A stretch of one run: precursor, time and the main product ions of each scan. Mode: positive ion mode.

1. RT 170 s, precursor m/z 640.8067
strong (>30%): 203.101
medium (5-30%): 70.064 84.043 101.070 155.079 186.085 204.104 216.094 243.106 244.126 266.110 283.138 308.193 335.170 363.162 448.250 475.259 476.242 493.271 533.265 550.293
weak (<5%): 181.094 195.111 198.085 209.091 226.116 326.144 439.264

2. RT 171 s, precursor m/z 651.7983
strong (>30%): 203.100 244.126
medium (5-30%): 70.064 84.043 110.069 115.084 126.054 127.084 129.099 136.074 147.075 155.080 168.074 181.095 204.102 226.116 245.128 266.111 283.136 283.173 335.168 380.222 505.230 535.237 559.258 559.756 623.343 642.788

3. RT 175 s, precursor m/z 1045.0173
strong (>30%): 244.130 694.352
medium (5-30%): 147.077 245.132 340.197 354.176 451.231 452.232 695.355 696.357 745.362 747.379 765.387 990.501 991.507
weak (<5%): 155.081 226.120 227.104 266.150 323.171 423.234 429.210 597.300 677.326 687.297 746.362 766.384 970.477

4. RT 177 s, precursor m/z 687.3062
strong (>30%): 136.077 249.163 277.159
medium (5-30%): 86.096 133.062 137.080 169.099 213.125 231.064 244.131 248.091 250.164 251.105 256.134 278.165 279.101 394.128 411.156 555.256 687.308
weak (<5%): 129.103 155.083 213.052 230.078 233.093 280.107 412.157 440.221

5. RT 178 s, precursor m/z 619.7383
strong (>30%): 477.993 540.011 558.024
medium (5-30%): 86.098 130.051 148.062 181.062 213.126 227.070 244.096 294.148 310.179 328.118 331.956 345.144 391.166 393.976 407.233 409.176 412.185 413.980 415.979 444.214 455.991 475.996 504.285 541.011 559.244

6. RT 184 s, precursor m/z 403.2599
strong (>30%): 86.097 136.077 173.131
medium (5-30%): 110.071 174.133 188.073 201.126 203.141 226.123 250.122 278.117
weak (<5%): 84.045 87.056 87.100 88.040 119.052 120.083 128.108 133.061 137.080 146.061 157.135 175.122 191.082 199.182 204.147 233.095 385.261

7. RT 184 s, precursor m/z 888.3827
strong (>30%): 202.085 365.150 478.234
medium (5-30%): 133.063 136.077 248.092 249.164 251.107 277.158 279.103 320.128 337.153 366.149 392.184 411.156 412.156 433.211 450.240 461.207 479.234 524.240 613.300 624.270 641.299 642.298 756.327 886.410 888.385

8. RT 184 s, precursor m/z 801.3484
strong (>30%): 136.077 250.122 278.117 391.202 799.790
medium (5-30%): 86.098 133.062 226.121 233.095 248.090 249.162 251.124 261.090 277.157 279.109 363.205 373.192 374.177 392.202 393.205 411.155 524.238 554.264 669.295 750.803 751.303 751.807 801.352

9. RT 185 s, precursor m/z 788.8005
strong (>30%): 304.166 433.209 548.236 661.321 739.811
medium (5-30%): 145.062 173.057 175.121 185.058 199.074 226.122 230.080 286.108 314.103 327.134 345.108 405.178 434.213 442.164 525.163 543.175 549.239 662.323 671.237 731.802 740.311 740.817 788.799

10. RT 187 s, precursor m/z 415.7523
strong (>30%): 214.132 327.218
medium (5-30%): 70.066 195.115 197.105 199.142 213.128 215.135 299.223 328.220 413.180
weak (<5%): 86.097 112.086 116.072 120.082 126.056 140.083 143.119 167.121 172.110 221.084 247.169 261.168 279.137 300.226 310.179 311.184 396.273

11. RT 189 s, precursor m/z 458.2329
strong (>30%): 136.077
medium (5-30%): 86.097 137.080 182.083 249.163
weak (<5%): 91.055 119.050 165.056 250.165 277.157 295.168

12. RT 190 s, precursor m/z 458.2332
strong (>30%): 136.077
medium (5-30%): 86.097 119.050 137.080 182.083 249.162
weak (<5%): 91.054 110.072 165.056 250.165 295.169

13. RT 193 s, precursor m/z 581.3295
strong (>30%): 261.166 279.137 309.693 327.218
medium (5-30%): 70.066 195.115 197.106 213.141 214.132 247.169 266.153 280.140 295.696 299.223 310.194 328.221 358.220 358.721 424.271 529.319 544.281
weak (<5%): 126.056 199.143 335.212 363.207 407.247 432.265 521.324

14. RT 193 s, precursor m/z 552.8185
strong (>30%): 184.128 270.196 279.137
medium (5-30%): 70.066 126.056 157.110 170.131 195.115 219.159 225.174 233.157 242.200 266.153 271.198 280.140 281.182 329.709 335.212 363.207 367.248 432.265 529.319 544.280
weak (<5%): 136.077 238.158 246.126 247.111 464.302

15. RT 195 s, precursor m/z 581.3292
strong (>30%): 261.166 279.137 309.693 327.217
medium (5-30%): 70.066 195.115 197.106 199.143 213.141 214.132 247.169 266.153 280.140 295.696 299.222 310.194 328.220 335.212 358.219 358.721 424.270 432.265 529.318 544.282
weak (<5%): 126.056 363.207 407.246 521.324

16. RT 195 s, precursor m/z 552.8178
strong (>30%): 184.128 270.195 279.137
medium (5-30%): 70.066 112.088 157.110 170.131 195.115 219.159 225.174 233.157 242.201 266.153 271.198 280.139 281.181 329.707 335.209 363.209 367.248 432.263 529.317 530.321 544.279
weak (<5%): 126.056 129.103 167.120 464.300

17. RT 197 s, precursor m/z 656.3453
strong (>30%): 141.103 169.099 226.121 263.142 279.137 386.730 394.212 585.308
medium (5-30%): 70.065 173.094 195.115 233.131 266.152 280.140 283.180 323.175 338.204 366.217 387.233 395.216 433.211 435.257 435.759 488.256 519.303 544.281 586.310 656.345

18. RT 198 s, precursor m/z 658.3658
strong (>30%): 279.137 338.204 386.730
medium (5-30%): 70.066 195.115 233.133 266.153 280.140 324.206 324.708 330.188 338.705 368.208 372.733 378.715 387.232 387.733 435.257 435.758 453.297 481.292 483.784 519.302 519.803 544.281 545.285 578.345 658.365

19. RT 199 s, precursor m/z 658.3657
strong (>30%): 279.136 338.203 386.730
medium (5-30%): 70.065 195.115 233.134 266.153 280.140 282.162 324.206 324.707 330.188 338.705 363.205 368.207 372.733 387.231 387.733 435.256 435.758 453.297 481.292 519.302 519.803 544.280 578.344 641.334 658.366

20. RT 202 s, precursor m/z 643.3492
strong (>30%): 136.077 229.157 233.131 261.125 383.232 480.286 643.349
medium (5-30%): 70.065 126.057 155.083 195.114 234.134 252.136 262.129 279.136 286.179 384.237 415.201 481.288
weak (<5%): 137.080 219.152 230.161 292.169 358.178 387.206 389.221 442.225 482.294

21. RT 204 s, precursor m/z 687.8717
strong (>30%): 687.871
medium (5-30%): 229.157 268.143 383.233 480.286 618.316 631.331 631.832
weak (<5%): 70.066 155.083 230.160 233.131 240.149 252.136 286.179 309.662 325.164 358.189 367.202 434.237 434.738 448.233 481.288 496.761 497.262 536.299 619.318 632.335

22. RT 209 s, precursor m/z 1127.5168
strong (>30%): 226.121 244.132 582.256 600.315 646.326 646.829 697.281
medium (5-30%): 86.097 244.097 279.136 339.168 372.228 408.191 413.218 453.212 461.741 504.246 533.771 647.331 731.859 732.365 767.376 767.877 768.379 825.426 972.508 1009.509 1066.537

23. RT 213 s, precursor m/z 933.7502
strong (>30%): 244.130
medium (5-30%): 86.098 129.106 157.097 226.084 226.121 227.104 228.134 244.094 245.133 254.117 283.143 339.169 341.186 428.218 438.238 453.209 467.230 485.238 486.247 582.254 680.258 697.275 710.343 711.359 881.414 930.470 931.478

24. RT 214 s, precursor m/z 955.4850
strong (>30%): 244.130
medium (5-30%): 147.078 226.120 227.106 233.129 245.133 261.124 278.151 354.180 355.165 389.185 614.296 632.306 764.400 857.420
weak (<5%): 136.076 325.192 372.189 390.188 470.225 551.280 565.300 570.293 615.290 633.313 662.321 679.345 858.413

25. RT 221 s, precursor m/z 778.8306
strong (>30%): 120.081 173.056 175.120 230.079 304.163 345.106 433.205 548.233 661.317
medium (5-30%): 145.062 235.109 263.104 277.120 327.096 346.109 405.179 429.131 434.208 446.171 447.155 464.180 492.174 549.237 603.206 621.216 662.321 749.274 778.830

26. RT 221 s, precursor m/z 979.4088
strong (>30%): 86.097 167.083 185.094 203.141 254.115 280.168 298.179 311.173 339.170 411.262 453.209 500.308 582.255 697.281 796.346
medium (5-30%): 157.098 199.181 227.177 228.134 244.094 359.123 498.295 501.313 583.255 587.342 609.324 698.286 869.337

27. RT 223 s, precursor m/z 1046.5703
strong (>30%): 535.290 632.342 729.395 730.398 1046.570
medium (5-30%): 438.237 512.289 536.293 609.342 633.346 731.402 876.464 877.467 931.507
weak (<5%): 226.120 318.183 341.184 415.236 420.226 439.240 484.293 513.292 537.296 610.345 614.332 634.348 706.394 932.510

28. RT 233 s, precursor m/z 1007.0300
strong (>30%): 1007.029
medium (5-30%): 585.303
weak (<5%): 166.085 212.141 226.117 263.140 264.145 268.141 323.171 325.161 488.249 533.310 578.315 586.306 678.865 714.383 861.470 875.459 875.963 876.461 878.426 932.994 933.498

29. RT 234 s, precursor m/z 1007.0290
strong (>30%): 1007.030
medium (5-30%): 263.140 585.305
weak (<5%): 70.064 166.088 212.141 226.120 264.141 268.140 295.177 323.172 325.164 373.189 394.213 578.314 586.307 587.312 664.867 700.386 700.885 714.379 762.909 861.966 875.461 875.963 878.429 932.994 933.494

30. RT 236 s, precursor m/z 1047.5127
strong (>30%): 244.130
medium (5-30%): 147.077 226.119 227.103 233.128 245.132 279.135 355.163 389.184 614.294 632.303 729.387 857.413
weak (<5%): 101.071 136.075 261.124 278.150 354.178 372.186 374.208 390.186 486.235 504.247 565.295 615.290 680.327 728.363 778.384

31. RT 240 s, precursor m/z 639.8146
strong (>30%): 263.139 333.062
medium (5-30%): 70.065 136.075 212.140 226.118 233.128 252.133 261.123 264.142 295.177 323.171 436.255 462.273 505.312 533.309 534.306 585.301
weak (<5%): 120.081 126.054 155.081 166.086 334.065 337.224 365.216 408.262 586.309 625.333

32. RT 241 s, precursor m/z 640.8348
strong (>30%): 263.139
medium (5-30%): 70.065 136.076 212.139 226.118 233.128 252.134 261.124 264.142 323.172 333.062 436.254 462.269 505.313 533.306 534.310 585.302 586.305
weak (<5%): 155.081 166.086 188.106 195.113 295.177 337.223 408.261 434.276 506.315 625.332

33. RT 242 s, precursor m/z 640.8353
strong (>30%): 263.139
medium (5-30%): 70.065 136.076 155.082 166.086 212.139 226.119 233.129 252.134 261.123 264.142 295.177 323.171 337.223 434.276 436.255 462.270 505.312 533.307 534.311 585.302
weak (<5%): 188.106 195.113 365.217 408.258 506.317 586.304 625.334

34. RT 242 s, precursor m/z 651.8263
strong (>30%): 136.076 263.139
medium (5-30%): 70.065 155.081 166.086 212.139 226.119 233.128 261.123 264.142 323.171 436.255 462.269 505.312 521.770 533.307 570.294 570.797 571.298 585.301 607.284
weak (<5%): 126.055 252.133 295.175 324.174 365.222 625.332 651.826

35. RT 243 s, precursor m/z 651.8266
strong (>30%): 136.075 263.138
medium (5-30%): 70.065 155.080 212.139 226.119 233.128 252.134 261.122 264.141 323.171 436.252 505.313 522.270 533.309 534.311 570.293 570.795 585.300 586.306 607.283
weak (<5%): 120.081 126.055 166.087 195.113 365.219 434.277 651.832

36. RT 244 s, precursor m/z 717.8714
strong (>30%): 263.139
medium (5-30%): 70.065 155.081 212.138 226.119 252.134 264.142 323.171 462.273 533.307 534.313 585.303 586.307
weak (<5%): 127.087 136.074 166.086 195.112 209.091 217.133 233.126 295.176 300.134 318.143 415.195 434.273 479.299 505.314 569.271

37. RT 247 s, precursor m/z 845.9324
strong (>30%): 279.134 376.186 464.238 464.741 473.239 512.765 513.266 570.291 667.343 830.417 831.420
medium (5-30%): 70.065 167.118 195.112 264.170 377.188 415.712 465.242 474.240 513.768 561.288 561.790 567.253 571.294 668.345 812.405 813.397 832.425

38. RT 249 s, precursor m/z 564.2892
strong (>30%): 70.065 120.080 126.053 195.114 279.133 292.165 376.187 389.217 473.238
medium (5-30%): 155.081 167.117 181.113 196.118 208.107 209.093 212.103 217.136 264.169 280.135 302.150 331.177 356.164 377.187 390.222 413.182 458.273 486.269 539.263

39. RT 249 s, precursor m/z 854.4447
strong (>30%): 279.133 376.185 464.240 464.742 473.237 512.765 570.290 667.342 830.416 847.917 848.416
medium (5-30%): 126.054 208.107 264.171 377.189 415.714 466.719 474.241 513.266 515.243 561.292 567.257 572.286 668.347 714.320 813.401 831.422 848.924

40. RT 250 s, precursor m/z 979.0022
strong (>30%): 376.185 473.238 570.290 596.808 667.341 668.345 861.445 862.448
medium (5-30%): 136.075 195.112 248.088 264.171 279.134 323.170 377.189 394.207 474.241 498.749 548.282 548.784 571.293 597.309 597.810 645.333 645.836 702.355 764.392 863.453

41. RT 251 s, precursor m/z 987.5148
strong (>30%): 376.186 394.206 473.238 570.288 667.342 861.446 862.448
medium (5-30%): 136.076 141.102 169.096 195.112 279.134 323.171 377.189 474.242 498.748 548.281 548.783 571.293 596.809 597.309 645.332 668.345 702.358 764.391 863.450 953.977 954.476

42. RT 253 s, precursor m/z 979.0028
strong (>30%): 376.185 473.237 570.289 596.808 667.342 668.344 861.444 862.448
medium (5-30%): 126.054 195.112 264.169 279.132 323.170 377.188 394.207 474.240 498.750 548.283 548.783 571.293 597.309 597.810 645.333 645.836 669.346 702.358 764.391 863.449

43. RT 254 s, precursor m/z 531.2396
strong (>30%): 136.075 531.240
medium (5-30%): 97.027 110.072 115.041 120.080 133.051 137.078 143.117 163.146 181.159 182.161 199.165 207.113 212.112 239.119 267.111 317.088 318.089 335.089 399.200

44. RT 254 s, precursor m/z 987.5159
strong (>30%): 376.185 473.237 474.243 570.289 614.825 615.327 667.345 861.447 862.450
medium (5-30%): 126.054 141.104 169.096 195.115 279.134 323.173 377.188 394.211 517.772 518.269 566.797 571.294 596.804 597.312 615.825 668.345 696.365 697.366 764.395

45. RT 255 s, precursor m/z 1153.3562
strong (>30%): 279.134
medium (5-30%): 70.064 280.137 544.275 641.326 662.364 818.092 835.431 850.442 875.461 885.465 885.972 982.522 983.025 983.524 1079.576 1080.078 1080.579
weak (<5%): 195.113 662.866 784.739 817.759 836.434 837.441 875.962 934.000 934.501 1081.080

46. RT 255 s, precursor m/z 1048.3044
strong (>30%): 279.134
medium (5-30%): 70.064 126.055 167.118 195.114 280.137 302.151 323.172 474.247 662.367 662.865 702.361 835.433 843.464 843.961 885.973 940.512 941.013 941.515 965.996 982.527 983.025 983.531 1006.547 1007.545 1015.530 1016.034 1016.537

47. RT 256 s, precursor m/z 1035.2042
strong (>30%): 155.082 173.092 230.113 302.150 323.174 473.238 490.228 587.282 614.826 667.339 684.334 861.445 878.437 1006.539 1016.037
medium (5-30%): 129.102 136.075 361.220 376.186 474.246 588.288 615.330 702.363 781.382 862.451 1015.532 1016.539 1024.524

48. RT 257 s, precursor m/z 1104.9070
strong (>30%): 376.187 473.238 570.291 667.343 861.447 862.451
medium (5-30%): 167.117 195.113 264.170 279.135 377.189 474.242 571.294 668.345 714.379 714.878 764.396 785.073 817.759 818.093 818.428 850.111 850.445 850.780 863.453 875.462 875.962 1104.908

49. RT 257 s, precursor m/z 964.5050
strong (>30%): 279.135 323.172 376.186 473.238 474.243 570.291 667.343 861.448
medium (5-30%): 126.055 167.117 195.113 264.170 302.151 361.222 377.190 400.209 401.216 448.737 503.776 504.278 561.292 571.293 664.858 668.345 702.360 710.046 764.396 862.451

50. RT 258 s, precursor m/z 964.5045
strong (>30%): 279.134 376.186 473.239 474.243 570.290 667.342 861.448
medium (5-30%): 70.065 126.055 167.118 195.113 212.139 264.170 302.150 323.171 377.189 400.210 401.219 448.736 503.775 504.278 571.294 664.855 668.347 702.359 710.043 764.395 862.450

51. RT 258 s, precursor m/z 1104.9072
strong (>30%): 376.186 473.239 570.291 667.343 861.447 862.450
medium (5-30%): 167.117 195.113 264.171 279.133 377.190 474.241 571.294 668.347 714.378 714.882 764.396 785.071 817.758 818.093 818.427 850.109 850.444 850.778 863.455 875.459 875.963 1104.908

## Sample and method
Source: Homo sapiens
MS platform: maXis
Sample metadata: treatment: before tooth brushing; extract: methanol; time: time point 8; material: saliva
Dataset: SEED - Saliva Metabolomics
